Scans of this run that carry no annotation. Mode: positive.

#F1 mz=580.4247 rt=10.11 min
101.0905 ... 27
116.1123 ... 18
118.9701 ... 19
165.9515 ... 18
210.9661 ... 23
213.1021 ... 24
247.0361 ... 23
285.2629 ... 20
299.7492 ... 18
518.9941 ... 18
566.9463 ... 18
577.3346 ... 25
577.3746 ... 27
580.4222 ... 999

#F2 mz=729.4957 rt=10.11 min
309.2703 ... 77
410.7458 ... 61
487.3249 ... 61
685.4350 ... 999
686.4417 ... 732
687.4395 ... 132
706.1415 ... 54
725.5047 ... 92
725.8253 ... 180
726.1862 ... 73
726.4963 ... 175
727.0327 ... 80
727.4954 ... 107
729.4918 ... 808

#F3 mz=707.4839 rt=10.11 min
115.0740 ... 145
213.1123 ... 98
233.1512 ... 98
283.2560 ... 116
309.2774 ... 182
325.2368 ... 90
467.8055 ... 124
496.8371 ... 124
500.7194 ... 92
698.9614 ... 90
704.4876 ... 116
705.4837 ... 166
705.8312 ... 119
707.4836 ... 999

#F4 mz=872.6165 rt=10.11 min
302.7913 ... 26
707.9778 ... 44
771.2957 ... 26
813.1360 ... 37
868.6327 ... 38
869.3984 ... 26
869.5889 ... 34
869.6420 ... 26
869.8336 ... 43
870.1080 ... 48
870.5659 ... 28
870.6144 ... 65
871.1104 ... 51
872.6140 ... 999

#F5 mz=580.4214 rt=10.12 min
85.1034 ... 15
173.1558 ... 19
243.1767 ... 36
278.1750 ... 16
286.2823 ... 15
311.3126 ... 16
337.1348 ... 18
543.1815 ... 15
545.3708 ... 18
558.3579 ... 15
570.6016 ... 19
577.3724 ... 24
578.3043 ... 20
580.4233 ... 999

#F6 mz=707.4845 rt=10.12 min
229.1101 ... 47
247.8375 ... 57
302.7093 ... 47
306.2051 ... 62
309.2802 ... 106
344.9006 ... 52
356.7334 ... 49
583.3910 ... 52
641.9395 ... 90
652.6702 ... 49
669.6980 ... 55
705.4886 ... 72
705.5544 ... 55
707.4847 ... 999

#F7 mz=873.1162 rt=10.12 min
115.1111 ... 32
203.0598 ... 30
217.1071 ... 56
270.1220 ... 32
370.2566 ... 27
547.4023 ... 29
729.5031 ... 32
786.5522 ... 30
791.0317 ... 29
792.5406 ... 42
822.1960 ... 30
870.1418 ... 61
870.6406 ... 79
873.1146 ... 999

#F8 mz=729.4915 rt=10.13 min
312.1510 ... 65
685.3297 ... 80
685.4371 ... 819
686.3683 ... 79
686.4425 ... 471
687.4457 ... 202
706.4458 ... 67
725.4928 ... 208
725.7341 ... 60
725.8304 ... 410
726.1537 ... 245
726.4879 ... 170
727.5118 ... 200
729.4933 ... 999

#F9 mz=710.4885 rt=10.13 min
261.1720 ... 48
283.2466 ... 57
299.2021 ... 51
545.2625 ... 56
706.1514 ... 50
706.4810 ... 209
706.8207 ... 416
707.1420 ... 222
707.4867 ... 999
707.8161 ... 74
707.9779 ... 636
708.1639 ... 65
708.4910 ... 461
710.4874 ... 638

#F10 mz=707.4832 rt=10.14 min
101.0964 ... 43
133.0994 ... 48
201.1205 ... 42
267.1693 ... 46
286.2877 ... 43
305.8686 ... 48
309.2891 ... 46
325.2170 ... 81
632.4165 ... 44
703.9875 ... 55
704.9906 ... 64
705.4747 ... 68
705.5711 ... 78
707.4872 ... 999

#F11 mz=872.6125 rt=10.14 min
217.1054 ... 36
676.0282 ... 30
810.1993 ... 31
850.0802 ... 30
868.6263 ... 33
869.1285 ... 32
869.3692 ... 41
870.0776 ... 39
870.1471 ... 66
870.6030 ... 53
870.6418 ... 86
870.8511 ... 37
871.0898 ... 52
872.6114 ... 999

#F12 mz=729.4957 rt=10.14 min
126.0590 ... 80
644.5093 ... 82
685.4351 ... 855
686.4347 ... 641
706.5029 ... 106
708.9850 ... 85
725.4954 ... 203
725.8355 ... 415
726.1693 ... 335
726.5078 ... 231
727.1796 ... 80
727.4690 ... 158
727.5328 ... 181
729.4948 ... 999

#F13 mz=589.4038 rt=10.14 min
115.1127 ... 82
115.9706 ... 85
183.0619 ... 94
207.0993 ... 73
347.2869 ... 91
444.5255 ... 117
587.0366 ... 152
587.2134 ... 94
587.3052 ... 135
587.3688 ... 100
587.4305 ... 305
587.4717 ... 220
587.5491 ... 249
589.4059 ... 999

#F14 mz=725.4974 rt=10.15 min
215.1369 ... 109
310.2870 ... 96
379.7469 ... 103
556.9843 ... 136
663.4473 ... 149
685.4312 ... 999
686.4515 ... 394
694.9764 ... 149
705.4841 ... 116
719.2003 ... 159
721.5273 ... 139
722.5209 ... 99
722.9868 ... 99
725.4994 ... 857

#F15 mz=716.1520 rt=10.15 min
185.1266 ... 902
257.8306 ... 500
285.8553 ... 670
309.3192 ... 390
399.1958 ... 451
612.9163 ... 390
685.9601 ... 572
713.4073 ... 402
713.6444 ... 500
714.0001 ... 706
714.3866 ... 475
714.4891 ... 706
714.5911 ... 463
716.1440 ... 999

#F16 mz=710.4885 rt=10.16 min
123.0529 ... 75
180.9893 ... 81
309.2816 ... 79
357.2410 ... 77
576.8891 ... 81
706.4813 ... 149
706.8228 ... 236
707.1526 ... 224
707.4831 ... 999
707.8265 ... 79
707.9843 ... 664
708.4799 ... 516
708.9779 ... 194
710.4807 ... 339

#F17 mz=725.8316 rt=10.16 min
247.8273 ... 82
327.0822 ... 71
439.2114 ... 75
601.7596 ... 94
663.4500 ... 76
664.4794 ... 89
685.4357 ... 999
686.4353 ... 377
694.9833 ... 83
695.4777 ... 108
722.5176 ... 103
723.1855 ... 87
723.4347 ... 78
725.8350 ... 697

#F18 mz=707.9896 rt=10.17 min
190.9027 ... 86
223.0956 ... 89
258.1580 ... 120
316.6982 ... 78
415.9333 ... 73
530.3456 ... 75
553.3719 ... 91
666.4443 ... 75
672.9566 ... 73
705.4561 ... 113
705.4946 ... 120
706.1538 ... 824
706.4842 ... 999
707.9814 ... 474

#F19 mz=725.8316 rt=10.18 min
81.0293 ... 53
101.0601 ... 76
173.0784 ... 60
285.8516 ... 71
447.2904 ... 52
597.5574 ... 66
685.4330 ... 520
686.4410 ... 216
687.4447 ... 92
694.0805 ... 58
722.5070 ... 55
723.3497 ... 56
723.4810 ... 70
725.8257 ... 999

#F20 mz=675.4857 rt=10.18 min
80.9448 ... 82
146.9109 ... 78
173.0818 ... 114
209.0752 ... 104
244.1758 ... 91
328.2607 ... 98
672.0309 ... 82
672.1586 ... 235
672.4673 ... 490
672.9599 ... 186
673.2858 ... 82
673.3677 ... 91
673.4536 ... 323
675.4862 ... 999

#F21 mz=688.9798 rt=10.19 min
82.9420 ... 86
215.0487 ... 89
233.1738 ... 93
273.1776 ... 103
360.7866 ... 89
525.1038 ... 112
685.4549 ... 999
685.9709 ... 919
686.2659 ... 112
686.4566 ... 539
686.8007 ... 96
686.9786 ... 119
687.4543 ... 311
688.9783 ... 549

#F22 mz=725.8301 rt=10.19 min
117.0875 ... 57
242.9507 ... 49
305.9035 ... 50
361.2378 ... 58
468.4024 ... 49
663.4590 ... 110
685.4399 ... 476
686.4441 ... 154
687.4326 ... 46
695.2120 ... 49
722.0221 ... 47
722.9645 ... 52
723.9991 ... 81
725.8311 ... 999

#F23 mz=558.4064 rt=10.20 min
132.9881 ... 100
145.0152 ... 74
217.1079 ... 87
253.0512 ... 70
263.1284 ... 117
297.1375 ... 63
348.9258 ... 77
358.0014 ... 70
358.0595 ... 94
393.9938 ... 74
551.6361 ... 74
554.7250 ... 100
555.8509 ... 90
558.4128 ... 999

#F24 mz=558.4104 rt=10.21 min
87.0515 ... 28
110.0973 ... 33
151.1102 ... 29
159.0406 ... 30
169.0862 ... 37
227.1527 ... 39
232.0931 ... 28
239.0905 ... 32
273.1009 ... 50
281.2977 ... 29
312.1551 ... 39
547.4136 ... 30
556.3469 ... 32
558.4087 ... 999

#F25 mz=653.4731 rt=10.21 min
153.9932 ... 106
165.0456 ... 120
283.2684 ... 110
299.2980 ... 100
398.1414 ... 106
449.2669 ... 103
571.4498 ... 130
594.9071 ... 103
650.4401 ... 326
650.9393 ... 141
651.2138 ... 106
651.4596 ... 206
651.7548 ... 110
653.4736 ... 999

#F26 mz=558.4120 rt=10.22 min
132.9885 ... 35
178.0568 ... 35
184.9785 ... 33
196.0689 ... 32
223.0970 ... 41
225.1061 ... 36
267.1136 ... 32
335.2171 ... 36
489.2225 ... 35
537.3482 ... 60
555.2721 ... 52
555.3283 ... 63
556.2972 ... 39
558.4114 ... 999

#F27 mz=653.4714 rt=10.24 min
217.1072 ... 139
264.1336 ... 88
277.2287 ... 72
282.2900 ... 98
284.0208 ... 83
310.2800 ... 88
327.2632 ... 101
650.3310 ... 80
650.3934 ... 126
650.4465 ... 196
650.9464 ... 152
651.1872 ... 116
651.4983 ... 98
653.4728 ... 999

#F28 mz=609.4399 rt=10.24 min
99.0441 ... 89
183.0611 ... 83
216.9737 ... 93
241.2534 ... 83
310.3224 ... 77
381.1985 ... 80
437.4765 ... 83
441.1453 ... 83
551.3018 ... 80
605.9227 ... 99
606.3817 ... 93
607.3364 ... 96
607.3956 ... 262
609.4448 ... 999

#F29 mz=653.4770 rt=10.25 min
151.1408 ... 54
209.0781 ... 57
212.9313 ... 60
251.1320 ... 54
309.2874 ... 62
337.1094 ... 57
471.0167 ... 57
571.3864 ... 50
650.4434 ... 233
650.9534 ... 153
651.3453 ... 80
651.4454 ... 131
651.5260 ... 59
653.4696 ... 999

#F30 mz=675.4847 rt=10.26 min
117.0897 ... 112
293.2222 ... 99
365.2866 ... 102
449.2468 ... 99
483.2740 ... 102
624.6179 ... 99
672.4652 ... 298
672.9634 ... 135
673.0178 ... 279
673.3775 ... 186
673.4254 ... 135
673.4662 ... 291
673.9534 ... 135
675.4839 ... 999

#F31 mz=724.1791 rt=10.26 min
177.1165 ... 271
302.2021 ... 293
505.3464 ... 243
600.2833 ... 243
617.3976 ... 293
663.4590 ... 371
685.4351 ... 999
686.4271 ... 557
704.9224 ... 314
720.4905 ... 271
720.8782 ... 400
721.4922 ... 335
722.4827 ... 328
724.1715 ... 293

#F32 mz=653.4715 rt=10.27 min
113.1471 ... 59
187.0362 ... 54
237.1027 ... 81
240.1652 ... 57
338.2996 ... 75
373.2537 ... 57
606.3957 ... 68
626.0513 ... 57
633.0690 ... 56
650.4507 ... 117
650.9482 ... 91
651.3433 ... 57
651.4415 ... 126
653.4697 ... 999

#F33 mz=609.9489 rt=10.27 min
217.1029 ... 85
249.1142 ... 73
255.1210 ... 76
422.2143 ... 73
541.5763 ... 82
585.4306 ... 82
607.2904 ... 116
607.4238 ... 171
607.4645 ... 70
608.0161 ... 79
608.0849 ... 82
608.3826 ... 125
608.4323 ... 670
609.9465 ... 999

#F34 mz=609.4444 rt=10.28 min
123.0411 ... 119
173.0762 ... 83
256.1620 ... 53
264.1873 ... 71
265.1346 ... 69
302.2014 ... 57
324.2866 ... 59
403.0889 ... 53
564.3043 ... 53
607.2254 ... 66
607.3307 ... 69
607.4456 ... 67
607.4771 ... 76
609.4404 ... 999

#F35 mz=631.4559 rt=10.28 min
148.0279 ... 59
215.1397 ... 70
222.9689 ... 75
242.2619 ... 59
299.2388 ... 64
306.9813 ... 77
436.2886 ... 70
627.9084 ... 61
628.4275 ... 94
628.7786 ... 66
629.3718 ... 61
629.4489 ... 79
629.4806 ... 112
631.4586 ... 999

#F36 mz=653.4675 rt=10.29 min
103.9389 ... 93
157.0823 ... 68
265.1752 ... 79
301.0908 ... 73
337.0408 ... 76
390.7144 ... 84
399.2590 ... 76
450.2668 ... 82
453.3509 ... 79
482.9887 ... 101
592.7425 ... 95
622.0330 ... 87
650.9406 ... 305
653.4745 ... 999

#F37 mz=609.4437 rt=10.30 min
149.1283 ... 31
157.1167 ... 48
195.1050 ... 36
285.1364 ... 31
335.1217 ... 29
359.0521 ... 36
473.3113 ... 38
487.4061 ... 31
565.8669 ... 33
606.4320 ... 38
607.2915 ... 31
607.3416 ... 57
607.3980 ... 50
609.4430 ... 999

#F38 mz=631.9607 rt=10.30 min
138.9996 ... 78
139.1101 ... 78
140.9068 ... 132
211.0988 ... 132
237.0751 ... 91
283.2592 ... 111
294.9829 ... 107
344.7667 ... 116
390.3705 ... 83
466.1554 ... 91
564.0497 ... 120
586.0847 ... 111
628.4366 ... 120
631.9595 ... 999

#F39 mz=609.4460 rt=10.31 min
135.0896 ... 22
190.9016 ... 30
214.1569 ... 25
237.1097 ... 27
279.0486 ... 23
284.2920 ... 24
330.2345 ... 30
355.2613 ... 24
377.0135 ... 22
567.0300 ... 35
607.0021 ... 57
607.3696 ... 38
607.4271 ... 55
609.4438 ... 999

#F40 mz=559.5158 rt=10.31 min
117.0906 ... 58
117.9606 ... 83
173.0643 ... 85
192.1076 ... 74
197.0056 ... 58
295.1209 ... 115
344.0710 ... 67
377.9825 ... 58
503.9488 ... 83
514.9095 ... 62
556.3434 ... 69
557.3237 ... 92
557.3676 ... 65
559.5186 ... 999

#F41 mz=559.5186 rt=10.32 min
123.0353 ... 54
124.0855 ... 39
137.0564 ... 39
211.0961 ... 32
217.1077 ... 42
267.1201 ... 45
389.0956 ... 34
539.4449 ... 35
556.8669 ... 31
557.1420 ... 33
557.2959 ... 37
557.4386 ... 59
557.9058 ... 60
559.5179 ... 999

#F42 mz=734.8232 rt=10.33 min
227.0323 ... 287
227.1203 ... 296
233.1637 ... 287
238.1297 ... 351
293.2073 ... 305
310.2090 ... 314
325.2383 ... 259
511.3469 ... 324
636.7551 ... 351
673.4511 ... 277
713.2542 ... 296
720.5248 ... 342
731.9869 ... 500
734.8261 ... 999

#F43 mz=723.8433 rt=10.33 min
101.0933 ... 164
117.0884 ... 177
123.0400 ... 160
215.1360 ... 156
313.1993 ... 173
371.1047 ... 182
583.4049 ... 190
685.4366 ... 999
686.4263 ... 203
687.4434 ... 173
716.6967 ... 173
720.4679 ... 225
721.3777 ... 169
721.4755 ... 212

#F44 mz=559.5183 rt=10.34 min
99.0779 ... 18
101.0692 ... 18
139.9638 ... 23
190.9044 ... 25
217.0987 ... 19
319.1841 ... 31
330.8376 ... 19
337.0977 ... 21
364.0176 ... 20
367.2006 ... 25
392.9792 ... 31
493.9796 ... 19
557.4075 ... 24
559.5190 ... 999

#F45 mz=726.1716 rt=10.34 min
117.0927 ... 58
172.9840 ... 57
189.0506 ... 57
248.1669 ... 57
268.1857 ... 61
437.2904 ... 64
447.2941 ... 74
612.4239 ... 58
685.4456 ... 185
686.4353 ... 122
722.5073 ... 71
724.0303 ... 109
724.5123 ... 106
726.1653 ... 999

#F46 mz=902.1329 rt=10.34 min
573.4097 ... 103
735.3959 ... 89
795.9135 ... 114
842.2505 ... 217
843.2766 ... 114
895.0449 ... 109
898.3766 ... 164
898.8779 ... 206
899.1542 ... 147
899.2836 ... 114
899.6239 ... 170
899.6897 ... 109
900.1142 ... 145
902.1357 ... 999

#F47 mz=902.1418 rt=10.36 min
173.1539 ... 56
573.1027 ... 74
796.0265 ... 60
815.5621 ... 58
819.5372 ... 70
840.5399 ... 68
853.4948 ... 68
871.5428 ... 58
898.6095 ... 178
898.8770 ... 70
899.0938 ... 54
899.5687 ... 56
899.6403 ... 93
902.1384 ... 999

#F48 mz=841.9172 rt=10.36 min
108.0818 ... 89
319.1508 ... 89
467.3128 ... 139
514.8672 ... 106
641.4204 ... 92
797.0516 ... 136
797.7704 ... 86
804.5521 ... 92
838.5802 ... 114
839.5863 ... 145
839.6811 ... 109
840.1041 ... 97
840.2662 ... 111
841.9188 ... 999

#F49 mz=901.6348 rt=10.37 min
155.1039 ... 65
179.0995 ... 54
223.0908 ... 52
289.0302 ... 58
398.0415 ... 54
475.3469 ... 69
720.4851 ... 56
737.0695 ... 56
841.5977 ... 67
898.5981 ... 71
898.9386 ... 76
899.1295 ... 67
899.5950 ... 56
901.6352 ... 999

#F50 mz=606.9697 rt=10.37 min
150.1105 ... 603
183.1545 ... 471
190.9030 ... 735
216.9186 ... 528
216.9555 ... 584
237.1128 ... 528
256.0779 ... 509
323.2489 ... 641
336.2209 ... 584
413.9628 ... 490
439.0359 ... 471
547.3555 ... 528
553.8564 ... 641
605.4233 ... 999

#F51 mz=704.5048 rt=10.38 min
115.0764 ... 157
165.0502 ... 98
191.1676 ... 101
254.1311 ... 137
281.0480 ... 91
411.2133 ... 88
433.2480 ... 88
453.0272 ... 91
497.3503 ... 108
621.6203 ... 104
701.4504 ... 101
702.0087 ... 229
702.6564 ... 111
704.5005 ... 999

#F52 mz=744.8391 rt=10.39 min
87.0472 ... 104
103.0121 ... 111
122.0675 ... 111
448.5399 ... 107
507.9061 ... 101
568.4012 ... 114
688.1411 ... 114
701.1645 ... 107
725.4986 ... 124
727.5497 ... 107
741.3971 ... 117
742.5091 ... 178
743.1861 ... 111
744.8476 ... 999

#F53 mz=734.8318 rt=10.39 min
185.1152 ... 114
205.0845 ... 94
214.1318 ... 229
273.1839 ... 121
325.1440 ... 101
532.3973 ... 128
730.8163 ... 108
730.9698 ... 104
731.7991 ... 175
732.4549 ... 128
732.4976 ... 195
732.5298 ... 151
733.0695 ... 205
734.8286 ... 999

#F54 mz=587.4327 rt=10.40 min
123.0414 ... 99
171.1015 ... 68
175.1314 ... 58
186.9884 ... 50
227.2325 ... 52
307.0493 ... 60
501.2936 ... 50
539.5448 ... 47
540.0011 ... 47
584.3008 ... 55
585.2987 ... 114
585.4821 ... 72
585.9052 ... 45
587.4330 ... 999

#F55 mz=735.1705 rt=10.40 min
221.1124 ... 106
273.2059 ... 192
285.8602 ... 137
285.9958 ... 117
293.2416 ... 124
564.3751 ... 120
570.3845 ... 110
700.1454 ... 106
729.5062 ... 103
732.5082 ... 312
733.0207 ... 182
733.4755 ... 199
733.5312 ... 127
735.1662 ... 999

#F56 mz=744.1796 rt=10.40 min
132.9911 ... 630
283.1087 ... 869
341.2083 ... 652
380.2529 ... 760
526.0024 ... 999
544.8663 ... 890
551.3649 ... 673
675.5814 ... 760
705.4813 ... 652
725.8519 ... 739
727.8347 ... 912
729.5074 ... 695
741.5115 ... 673
742.5012 ... 956

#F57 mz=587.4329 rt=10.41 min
102.1199 ... 59
257.1106 ... 59
329.1671 ... 59
349.0800 ... 65
396.8293 ... 59
421.0508 ... 61
546.8744 ... 67
549.0220 ... 59
577.8286 ... 67
585.2769 ... 61
585.4142 ... 123
585.4529 ... 69
585.5226 ... 59
587.4288 ... 999

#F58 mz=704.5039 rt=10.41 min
142.1642 ... 83
237.0988 ... 80
309.0017 ... 83
319.1480 ... 83
448.0069 ... 86
474.1619 ... 115
619.4230 ... 93
643.1902 ... 90
685.5420 ... 80
701.9843 ... 157
702.4531 ... 83
702.4971 ... 218
702.7766 ... 102
704.5057 ... 999

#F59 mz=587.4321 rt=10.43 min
124.0812 ... 41
217.1015 ... 51
271.0982 ... 41
349.2463 ... 42
417.1862 ... 53
461.2182 ... 44
462.2789 ... 49
541.3255 ... 45
544.3507 ... 47
584.8705 ... 75
585.3006 ... 53
585.4082 ... 49
585.5253 ... 45
587.4308 ... 999

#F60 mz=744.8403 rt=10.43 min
157.1023 ... 75
222.1724 ... 75
278.1922 ... 92
385.7442 ... 85
447.2820 ... 80
447.3161 ... 99
686.4319 ... 102
709.4309 ... 68
720.4825 ... 85
725.4782 ... 78
742.8493 ... 73
742.9938 ... 78
743.1882 ... 109
744.8421 ... 999
